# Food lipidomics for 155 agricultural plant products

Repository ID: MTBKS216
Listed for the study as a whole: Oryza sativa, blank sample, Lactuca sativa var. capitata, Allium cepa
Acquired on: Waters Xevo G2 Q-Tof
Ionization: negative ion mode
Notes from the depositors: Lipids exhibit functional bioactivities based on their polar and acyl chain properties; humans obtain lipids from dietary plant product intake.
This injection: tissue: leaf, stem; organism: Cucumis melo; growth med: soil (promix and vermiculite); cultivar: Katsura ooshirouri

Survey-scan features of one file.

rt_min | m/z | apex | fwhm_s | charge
8.86 | 146.9670 | 4.8e2 | 2 | -
8.86 | 938.5422 | 3.7e2 | 2 | -
8.87 | 219.8451 | 3.6e2 | 3 | -
8.87 | 181.9388 | 2.2e2 | 1 | -
8.87 | 148.0491 | 1.9e2 | 3 | -
8.88 | 691.4379 | 4.9e2 | 5 | -
8.88 | 137.0107 | 2.0e2 | 4 | -
8.88 | 199.8071 | 4.0e2 | 6 | -
8.88 | 144.8830 | 2.7e2 | 5 | -
8.88 | 121.0381 | 2.4e2 | 1 | -
8.88 | 107.0289 | 2.0e2 | 1 | -
8.89 | 938.5223 | 3.0e2 | 4 | -
8.89 | 162.8398 | 2.1e2 | 2 | -
8.90 | 697.4799 | 2.7e2 | 2 | -
8.90 | 124.0531 | 2.5e2 | 2 | -
8.90 | 692.4454 | 1.9e2 | 2 | -
8.91 | 694.4531 | 3.2e2 | 4 | -
8.91 | 732.4477 | 2.3e2 | 4 | -
8.91 | 123.0567 | 2.7e2 | 11 | -
8.91 | 947.7787 | 2.4e2 | 2 | -
8.92 | 691.4213 | 6.0e2 | 2 | -
8.92 | 142.8871 | 2.6e2 | 3 | -
8.92 | 148.0531 | 2.0e2 | 3 | -
8.92 | 137.0277 | 2.1e2 | 2 | -
8.93 | 130.0447 | 3.4e2 | 2 | -
8.93 | 938.5476 | 3.0e2 | 2 | -
8.93 | 219.8493 | 3.8e2 | 3 | -
8.93 | 937.5230 | 3.5e2 | 2 | -
8.93 | 430.6322 | 2.1e2 | 2 | -
8.93 | 771.3808 | 2.0e2 | 2 | -
8.94 | 756.4533 | 2.9e2 | 2 | -
8.95 | 101.9327 | 2.2e2 | 2 | -
8.95 | 159.9761 | 1.9e2 | 2 | -
8.95 | 182.8382 | 2.1e2 | 2 | -
8.95 | 148.0517 | 3.5e2 | 2 | -
8.95 | 201.9574 | 2.9e2 | 2 | -
8.95 | 113.0032 | 2.7e2 | 2 | -
8.95 | 320.7243 | 2.5e2 | 2 | -
8.95 | 124.0427 | 2.4e2 | 2 | -
8.96 | 197.8103 | 7.1e2 | 5 | -
8.96 | 130.0417 | 2.0e2 | 3 | -
8.98 | 695.4620 | 4.9e2 | 2 | -
8.98 | 221.8417 | 2.9e2 | 4 | -
8.98 | 136.0491 | 2.3e2 | 2 | -
8.98 | 106.0397 | 2.6e2 | 4 | -
8.98 | 695.4696 | 5.1e2 | 5 | -
8.99 | 937.5376 | 4.6e2 | 1 | -
9.00 | 169.8765 | 1.9e2 | 2 | -
9.00 | 219.8486 | 3.3e2 | 2 | -
9.00 | 257.8245 | 2.2e2 | 1 | -
9.01 | 162.8948 | 2.4e2 | 2 | -
9.01 | 146.9674 | 3.6e2 | 10 | -
9.01 | 123.0550 | 2.2e2 | 5 | -
9.01 | 691.4369 | 4.2e2 | 9 | -
9.01 | 142.8809 | 4.1e2 | 2 | -
9.02 | 124.0516 | 2.2e2 | 2 | -
9.03 | 144.8843 | 4.6e2 | 3 | -
9.03 | 694.4423 | 2.6e2 | 3 | -
9.03 | 146.9635 | 2.4e2 | 3 | -
9.04 | 148.0487 | 2.1e2 | 2 | -
9.04 | 754.4318 | 2.9e2 | 2 | -
9.04 | 106.0431 | 2.2e2 | 2 | -
9.05 | 134.0354 | 2.6e2 | 1 | -
9.05 | 130.0422 | 2.0e2 | 2 | -
9.05 | 123.0582 | 2.4e2 | 1 | -
9.05 | 136.0533 | 2.3e2 | 2 | -
9.06 | 255.8211 | 2.7e2 | 5 | -
9.06 | 130.9905 | 2.3e2 | 2 | -
9.06 | 197.8086 | 7.0e2 | 3 | -
9.06 | 937.5181 | 2.8e2 | 2 | -
9.06 | 951.5159 | 2.0e2 | 2 | -
9.07 | 160.8919 | 2.0e2 | 3 | -
9.08 | 693.4482 | 7.1e2 | 7 | -
9.08 | 162.8922 | 2.0e2 | 2 | -
9.08 | 696.4711 | 1.9e2 | 3 | -
9.08 | 756.4444 | 3.6e2 | 3 | -
9.08 | 754.4292 | 2.9e2 | 1 | -
9.09 | 673.4749 | 1.9e2 | 1 | -
9.10 | 221.8425 | 4.0e2 | 1 | -
9.10 | 123.0561 | 3.9e2 | 8 | -
9.10 | 938.5466 | 3.4e2 | 4 | -
9.10 | 226.9037 | 2.2e2 | 2 | -
9.11 | 139.0065 | 2.4e2 | 2 | -
9.11 | 219.8489 | 3.1e2 | 3 | -
9.11 | 670.4586 | 5.1e2 | 3 | -
9.13 | 146.9638 | 3.1e2 | 4 | -
9.14 | 142.8822 | 4.5e2 | 4 | -
9.14 | 255.8255 | 4.0e2 | 2 | -
9.14 | 299.1985 | 5.7e2 | 6 | -
9.14 | 938.5296 | 3.3e2 | 2 | -
9.14 | 937.5397 | 2.5e2 | 2 | -
9.15 | 199.8065 | 4.8e2 | 5 | -
9.15 | 734.4469 | 2.6e2 | 2 | -
9.15 | 324.7161 | 2.4e2 | 2 | -
9.15 | 754.4216 | 3.8e2 | 2 | -
9.15 | 692.4393 | 3.3e2 | 2 | -
9.16 | 695.4651 | 5.7e2 | 5 | -
9.16 | 156.9745 | 5.7e2 | 2 | -
9.16 | 144.8818 | 3.4e2 | 6 | -
9.16 | 257.8243 | 2.0e2 | 3 | -
9.16 | 697.4787 | 3.8e2 | 2 | -
9.17 | 672.4687 | 3.3e2 | 5 | -
9.17 | 106.0419 | 2.7e2 | 7 | -
9.17 | 221.8403 | 2.7e2 | 2 | -
9.17 | 162.8937 | 3.2e2 | 2 | -
9.18 | 756.4426 | 2.5e2 | 3 | -
9.18 | 694.4604 | 3.7e2 | 2 | -
9.18 | 101.9331 | 2.0e2 | 2 | -
9.18 | 123.0591 | 1.9e2 | 2 | -
9.18 | 691.4325 | 5.3e2 | 3 | -
9.19 | 952.5096 | 2.1e2 | 2 | -
9.19 | 319.2173 | 3.2e2 | 2 | -
9.20 | 199.8046 | 5.5e2 | 3 | -
9.20 | 144.8866 | 2.9e2 | 4 | -
9.20 | 137.0285 | 2.4e2 | 2 | -
9.20 | 938.5358 | 3.7e2 | 1 | -
9.21 | 694.4472 | 6.5e2 | 2 | -
9.21 | 257.8205 | 2.5e2 | 2 | -
9.21 | 119.9432 | 4.4e2 | 2 | -
9.21 | 142.8790 | 2.3e2 | 2 | -
9.21 | 255.8217 | 2.3e2 | 4 | -
9.21 | 121.0427 | 2.1e2 | 6 | -
9.21 | 800.5437 | 2.0e2 | 2 | -
9.21 | 322.7190 | 2.0e2 | 2 | -
9.22 | 693.4488 | 5.9e2 | 5 | -
9.22 | 937.5379 | 3.9e2 | 3 | -
9.22 | 219.8446 | 4.2e2 | 5 | -
9.22 | 146.9682 | 3.6e2 | 1 | -
9.22 | 951.5186 | 2.7e2 | 2 | -
9.23 | 670.4574 | 5.9e2 | 3 | -
9.23 | 695.4658 | 4.4e2 | 3 | -
9.23 | 692.4303 | 2.8e2 | 3 | -
9.24 | 162.8425 | 2.2e2 | 1 | -
9.24 | 142.8861 | 3.8e2 | 2 | -
9.24 | 159.9764 | 2.7e2 | 2 | -
9.25 | 672.4824 | 3.1e2 | 2 | -
9.25 | 938.5367 | 2.5e2 | 4 | -
9.26 | 691.4424 | 3.3e2 | 3 | -
9.26 | 756.4393 | 2.7e2 | 4 | -
9.27 | 137.0131 | 5.1e2 | 1 | -
9.27 | 195.8088 | 4.2e2 | 2 | -
9.27 | 697.4746 | 2.9e2 | 3 | -
9.28 | 937.5364 | 3.5e2 | 4 | -
9.28 | 144.8805 | 2.8e2 | 8 | -
9.28 | 134.0400 | 4.2e2 | 2 | -
9.28 | 124.0530 | 2.2e2 | 2 | -
9.28 | 732.4487 | 1.9e2 | 3 | -
9.29 | 320.7143 | 2.8e2 | 3 | -
9.30 | 146.9678 | 4.0e2 | 1 | -
9.30 | 697.4991 | 2.7e2 | 2 | -
9.31 | 670.4637 | 7.2e2 | 2 | -
9.31 | 127.0474 | 2.2e2 | 2 | -
9.31 | 694.4512 | 3.6e2 | 2 | -
9.32 | 732.4412 | 2.6e2 | 2 | -
9.32 | 756.4574 | 2.6e2 | 2 | -
9.32 | 107.0266 | 2.2e2 | 2 | -
9.33 | 142.8843 | 4.2e2 | 4 | -
9.33 | 199.8046 | 4.1e2 | 6 | -
9.33 | 123.0517 | 2.8e2 | 2 | -
9.33 | 322.7159 | 3.6e2 | 3 | -
9.33 | 137.0133 | 3.0e2 | 2 | -
9.33 | 951.5079 | 2.3e2 | 2 | -
9.33 | 699.5029 | 2.4e2 | 2 | -
9.34 | 485.2837 | 3.4e2 | 3 | -
9.34 | 106.0430 | 3.4e2 | 1 | -
9.34 | 148.0525 | 2.0e2 | 3 | -
9.34 | 693.4523 | 6.2e2 | 3 | -
9.34 | 756.4461 | 2.8e2 | 4 | -
9.34 | 146.8797 | 2.2e2 | 2 | -
9.35 | 937.5234 | 3.6e2 | 3 | -
9.35 | 159.9751 | 3.5e2 | 3 | -
9.36 | 122.0391 | 1.9e2 | 2 | -
9.36 | 733.4459 | 2.0e2 | 2 | -
9.36 | 697.4865 | 3.7e2 | 4 | -
9.36 | 951.4848 | 2.6e2 | 2 | -
9.36 | 300.2038 | 2.0e2 | 1 | -
9.37 | 138.0202 | 3.2e2 | 3 | -
9.37 | 106.0415 | 3.0e2 | 2 | -
9.37 | 182.8386 | 1.9e2 | 3 | -
9.37 | 146.9671 | 3.8e2 | 4 | -
9.38 | 692.4438 | 3.2e2 | 3 | -
9.38 | 127.0539 | 2.0e2 | 2 | -
9.38 | 951.5073 | 2.7e2 | 4 | -
9.38 | 187.9391 | 1.9e2 | 2 | -
9.38 | 134.0364 | 2.6e2 | 6 | -
9.39 | 695.4630 | 5.8e2 | 8 | -
9.39 | 952.5272 | 2.3e2 | 3 | -
9.39 | 136.0519 | 3.0e2 | 2 | -
9.40 | 672.4619 | 3.1e2 | 2 | -
9.40 | 754.4233 | 2.5e2 | 3 | -
9.40 | 144.8796 | 2.7e2 | 1 | -
9.41 | 110.0414 | 4.0e2 | 2 | -
9.41 | 199.8082 | 3.8e2 | 4 | -
9.41 | 219.8473 | 3.4e2 | 1 | -
9.41 | 124.0520 | 2.0e2 | 6 | -
9.41 | 670.4619 | 5.4e2 | 4 | -
9.41 | 432.6256 | 5.1e2 | 2 | -
9.41 | 320.7209 | 2.7e2 | 3 | -
9.42 | 695.4697 | 5.4e2 | 2 | -
9.42 | 159.9732 | 2.4e2 | 2 | -
